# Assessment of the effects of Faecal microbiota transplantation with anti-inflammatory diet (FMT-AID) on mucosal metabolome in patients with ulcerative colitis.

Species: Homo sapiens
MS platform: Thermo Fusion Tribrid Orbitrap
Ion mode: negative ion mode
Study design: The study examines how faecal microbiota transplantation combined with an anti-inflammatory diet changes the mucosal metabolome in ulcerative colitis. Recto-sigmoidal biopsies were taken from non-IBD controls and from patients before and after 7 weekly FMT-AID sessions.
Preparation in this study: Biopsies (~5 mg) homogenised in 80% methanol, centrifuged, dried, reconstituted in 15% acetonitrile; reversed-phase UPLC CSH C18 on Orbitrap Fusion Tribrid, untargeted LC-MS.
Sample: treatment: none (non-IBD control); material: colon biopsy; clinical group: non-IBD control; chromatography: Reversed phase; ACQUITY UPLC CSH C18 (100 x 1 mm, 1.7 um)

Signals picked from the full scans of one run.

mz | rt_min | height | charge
241.892 | 4.63 | 8.8e3 | -
139.040 | 4.63 | 7.9e3 | -
173.007 | 4.63 | 4.8e3 | -
285.909 | 4.66 | 9.5e4 | -
303.914 | 4.66 | 3.7e4 | -
426.022 | 4.66 | 3.7e4 | -
146.923 | 4.66 | 3.0e4 | -
378.134 | 4.66 | 2.4e4 | -
423.002 | 4.66 | 2.2e4 | -
595.143 | 4.66 | 1.8e4 | -
143.071 | 4.66 | 1.6e4 | -
560.080 | 4.66 | 1.3e4 | -
356.831 | 4.66 | 8.5e3 | -
447.192 | 4.66 | 8.5e3 | -
283.903 | 4.66 | 8.0e3 | -
111.045 | 4.66 | 7.2e3 | -
176.035 | 4.66 | 6.7e3 | -
225.088 | 4.69 | 3.0e4 | -
618.086 | 4.69 | 7.1e3 | -
137.036 | 4.69 | 6.8e3 | -
290.088 | 4.69 | 6.0e3 | -
215.869 | 4.69 | 5.5e3 | -
279.857 | 4.69 | 5.2e3 | -
239.903 | 4.72 | 9.8e4 | -
572.115 | 4.72 | 7.2e4 | 1
186.929 | 4.72 | 5.8e4 | -
187.109 | 4.72 | 5.6e4 | -
257.914 | 4.72 | 2.5e4 | -
113.061 | 4.72 | 1.2e4 | -
449.588 | 4.72 | 8.9e3 | -
130.929 | 4.72 | 6.0e3 | -
330.899 | 4.72 | 5.9e3 | -
488.178 | 4.75 | 2.1e4 | -
180.912 | 4.75 | 2.0e4 | -
289.886 | 4.75 | 1.8e4 | -
275.919 | 4.75 | 1.5e4 | -
309.109 | 4.75 | 1.4e4 | -
101.941 | 4.75 | 1.4e4 | -
279.135 | 4.75 | 1.1e4 | -
142.929 | 4.75 | 1.1e4 | -
